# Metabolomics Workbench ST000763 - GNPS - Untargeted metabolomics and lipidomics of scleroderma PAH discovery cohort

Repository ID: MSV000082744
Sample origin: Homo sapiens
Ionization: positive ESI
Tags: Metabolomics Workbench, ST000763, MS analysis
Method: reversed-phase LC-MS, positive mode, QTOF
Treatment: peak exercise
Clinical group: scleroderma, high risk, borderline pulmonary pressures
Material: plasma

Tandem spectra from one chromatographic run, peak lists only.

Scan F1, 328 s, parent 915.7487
**high** 469.330 469.364 915.735 816.442
**mid** 711.529 712.545 857.595 811.524 885.479 798.555 638.524 811.493 712.476 711.563 652.471 749.518
**low** 184.076 880.490 853.509 884.962 828.539 885.966 884.509 855.493 810.449 809.507 710.027 100.114

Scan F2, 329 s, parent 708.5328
**high** 708.533
**mid** 88.114
**low** 488.481 506.497 678.988 691.394 621.306 679.007 184.072 668.427 525.503 455.787 506.526 280.270 88.077 649.456 624.399 567.475 426.258 704.532 691.510 649.512 185.076 649.489

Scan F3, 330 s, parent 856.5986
**high** 856.586
**mid** 798.561
**low** 796.528 184.072 59.062 796.478 711.537 797.494 542.298 749.534

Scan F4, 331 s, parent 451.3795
**high** 451.378 409.329
**mid** 352.359 177.091 391.322 307.228 151.075 165.091 373.310 279.197
**low** 163.074 335.255 293.210 355.309 265.180 229.157 209.114 191.106 71.088 179.103 261.180 321.244 352.206 85.102 275.218 181.089 59.063 57.072

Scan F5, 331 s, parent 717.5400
**high** 184.075 711.547
**mid** 699.557 657.412 699.592 658.443 652.476
**low** 431.374 677.345 618.207 537.501 528.469 185.084 97.072

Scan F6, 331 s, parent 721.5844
**high** 721.582
**mid** 184.073
**low** 185.076 100.113 703.583

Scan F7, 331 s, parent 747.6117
**high** 747.604
**mid** 184.074 689.560
**low** 729.586 124.999 745.239

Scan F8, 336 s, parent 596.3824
**high** 596.388 551.328 495.264 439.208
**mid** 383.144
**low** 327.075

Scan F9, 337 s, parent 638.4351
**high** 621.311 638.436
**mid** 509.185 565.250 88.113 453.119
**low** 279.114 271.204

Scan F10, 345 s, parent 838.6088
**high** 780.555
**mid** 838.609 184.073

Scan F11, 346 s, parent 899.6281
**high** 899.628 839.508
**mid** 725.557
**low** 800.584 100.115 666.480 855.542 855.568 727.581 184.075 520.516 782.576 757.558 703.575 533.282 869.578

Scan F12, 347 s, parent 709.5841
**high** 709.584
**mid** 650.508 526.514
**low** 502.495 496.499 520.518 520.496

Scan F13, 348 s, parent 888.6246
**high** 830.567 628.532
**mid** 888.630 627.536 184.073
**low** 341.306 342.310

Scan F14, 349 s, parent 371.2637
**high** 371.267
**mid** 362.260 162.947 264.273
**low** 222.021 129.057 118.921 240.029 184.073 239.140 104.109 147.065 356.259 111.042 101.059 135.927 93.069

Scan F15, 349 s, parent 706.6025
**high** 184.074 185.077 186.078
**low** 688.573 187.080

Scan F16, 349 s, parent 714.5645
**high** 703.574 714.558
**mid** 666.486 184.073 542.493 573.495
**low** 704.576 685.019

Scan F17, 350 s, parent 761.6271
**high** 703.577
**mid** 184.074 761.628

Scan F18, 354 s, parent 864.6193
**high** 806.568
**mid** 864.621 184.073

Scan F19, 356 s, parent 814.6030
**high** 756.554 629.542
**mid** 184.073 628.538 627.536
**low** 755.467

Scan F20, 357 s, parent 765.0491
**high** 765.040 725.555 751.573
**mid** 623.502 624.508 706.537 666.484 692.497 542.490 621.483 568.512 719.455 595.469 184.075
**low** 745.472 726.552 707.539 337.271 752.581 503.323 667.493 579.534 528.523 568.488 745.495 502.331 762.587 338.272

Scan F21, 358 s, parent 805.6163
**high** 746.481 622.488
**mid** 184.073 600.510 621.485 745.481
**low** 146.982 802.979

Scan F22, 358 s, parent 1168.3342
**high** 1168.323
**mid** 751.572 752.574
**low** 804.554 828.550 725.560 829.551 802.536 692.502 778.526 779.558 726.557 1137.324 805.551 778.560 803.552 766.534 803.525 756.546 666.498 568.503 782.560 1138.300 743.453 729.579 703.567

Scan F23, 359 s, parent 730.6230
**high** 184.073 185.077
**mid** 712.585
**low** 125.000 728.264

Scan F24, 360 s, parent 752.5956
**high** 693.502 569.509
**mid** 692.500 568.507

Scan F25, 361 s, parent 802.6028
**high** 744.555
**mid** 743.456 619.471 184.073 219.175
**low** 220.179

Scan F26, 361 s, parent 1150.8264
**high** 1150.831
**mid** 751.576 752.577 804.558 766.527
**low** 753.576 729.594 767.536 730.609 728.534 782.558 725.563 739.569 703.452 1147.136 828.529 783.578 779.554 104.104 184.077 1120.820 752.612

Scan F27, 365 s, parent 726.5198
**high** 681.474 667.482 543.493 119.086
**mid** 547.402 585.490 666.479 542.492
**low** 724.213 184.078

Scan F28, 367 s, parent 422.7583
**high** 367.196
**low** 419.254 295.196

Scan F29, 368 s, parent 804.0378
**high** 783.574 184.073 782.573 784.579
**mid** 745.488 185.077
**low** 778.526 125.003 801.018

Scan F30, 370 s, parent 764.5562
**high** 623.502
**mid** 579.534
**low** 184.073

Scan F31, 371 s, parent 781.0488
**high** 184.074 760.573
**mid** 758.567 781.051 759.574 597.485 761.577 721.473 722.482
**low** 575.497 621.480 185.075 598.483 745.474 623.508 762.566 146.981

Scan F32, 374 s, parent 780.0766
**high** 759.572 758.569 760.574 184.073
**mid** 721.479 597.485
**low** 185.077 575.507

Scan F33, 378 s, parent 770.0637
**high** 580.538
**mid** 758.565 759.569 581.541 579.533 184.073
**low** 770.058 752.549 721.474 722.482

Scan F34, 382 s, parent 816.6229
**high** 758.569
**mid** 184.073
**low** 675.535

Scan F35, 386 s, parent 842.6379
**high** 784.585
**mid** 842.636 184.073

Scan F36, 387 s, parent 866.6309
**high** 808.585
**mid** 866.637 184.073

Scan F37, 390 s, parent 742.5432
**high** 742.553 601.520
**mid** 184.073

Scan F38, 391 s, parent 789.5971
**high** 731.604 730.487 184.073
**mid** 606.493 729.483
**low** 784.588 772.581 186.078 185.076

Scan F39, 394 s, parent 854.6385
**high** 796.584 854.633
**mid** 184.073 767.579

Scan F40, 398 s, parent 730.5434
**high** 730.546 589.520
**mid** 184.074
**low** 687.494

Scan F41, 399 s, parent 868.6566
**high** 810.600
**mid** 868.654 184.073
**low** 769.591 768.588

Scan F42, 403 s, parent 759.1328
**high** 184.073
**mid** 185.076

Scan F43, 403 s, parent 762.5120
**high** 184.073 185.076
**mid** 186.077 760.153
**low** 125.000

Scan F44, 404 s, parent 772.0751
**high** 760.582 761.586 184.073
**mid** 772.073 723.494 724.501 599.498 600.504
**low** 185.076 577.516 762.588 504.343 146.981

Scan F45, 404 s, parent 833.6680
**high** 184.073 760.584 466.269 774.509
**mid** 650.519 734.569 810.598 732.529
**low** 773.507 609.524 794.606 649.500 815.651 628.536 797.497 185.077

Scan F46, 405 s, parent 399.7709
**high** 321.210
**mid** 399.769 295.198
**low** 125.000 181.025

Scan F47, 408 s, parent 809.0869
**high** 184.073
**low** 749.512 625.513 786.596 809.082 782.566 791.639 750.513 787.600 761.583

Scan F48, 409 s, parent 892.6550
**high** 834.598 793.552
**mid** 652.539 526.327 184.073 792.551
**low** 832.576 608.313 761.582 651.529 650.644 506.356 810.600 832.535

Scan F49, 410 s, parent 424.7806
**high** 343.193
**mid** 424.778
**low** 163.019

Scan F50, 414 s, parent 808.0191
**high** 787.604 786.600 184.074 788.607
**mid** 749.508 625.519
**low** 185.075

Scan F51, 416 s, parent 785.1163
**high** 184.073
**mid** 782.565 783.571 761.586 760.589
**low** 185.076 604.540 124.999
